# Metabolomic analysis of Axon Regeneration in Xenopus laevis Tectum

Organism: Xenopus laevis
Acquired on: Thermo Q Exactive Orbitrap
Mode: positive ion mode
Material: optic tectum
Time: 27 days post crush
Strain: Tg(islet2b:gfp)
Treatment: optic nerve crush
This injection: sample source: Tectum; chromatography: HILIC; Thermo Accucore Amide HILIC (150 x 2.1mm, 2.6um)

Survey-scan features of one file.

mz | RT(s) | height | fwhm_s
734.5547 | 236 | 1.1e5 | 12
94.0653 | 239 | 1.3e5 | 47
102.1293 | 240 | 1.1e5 | 12
103.1311 | 243 | 1.1e6 | 24
111.0916 | 246 | 1.8e6 | 21
103.0947 | 246 | 1.8e5 | 31
152.0561 | 246 | 1.6e5 | 19
317.2785 | 246 | 1.3e5 | 18
167.1537 | 248 | 3.0e5 | 6
158.1534 | 249 | 1.8e6 | 18
97.0761 | 249 | 9.9e5 | 42
246.2054 | 249 | 8.6e5 | 18
116.1068 | 249 | 6.9e5 | 37
146.1170 | 249 | 3.8e5 | 18
182.1282 | 249 | 2.9e5 | 18
352.1809 | 249 | 2.6e5 | 24
159.1122 | 249 | 1.7e5 | 26
269.0869 | 249 | 1.6e5 | 21
99.0918 | 249 | 1.5e5 | 42
166.1220 | 249 | 1.2e5 | 17
168.1125 | 250 | 3.9e5 | 38
127.0863 | 250 | 1.2e5 | 53
570.2803 | 254 | 8.9e5 | 23
135.1138 | 254 | 1.7e5 | 14
144.1378 | 254 | 1.3e5 | 52
111.0916 | 255 | 1.8e6 | 22
119.1258 | 255 | 9.9e5 | 28
170.1281 | 255 | 2.0e5 | 23
247.2087 | 255 | 1.2e5 | 28
296.2087 | 256 | 3.5e5 | 15
141.1017 | 256 | 3.3e5 | 45
158.1170 | 256 | 1.3e5 | 38
98.0431 | 257 | 1.3e5 | 97
95.0241 | 258 | 5.7e5 | 187
91.1134 | 259 | 6.4e5 | 39
298.2057 | 259 | 1.3e5 | 14
84.0810 | 260 | 1.7e5 | 4
167.1536 | 261 | 1.8e5 | 5
74.0962 | 262 | 2.4e5 | 6
322.2396 | 263 | 1.5e5 | 16
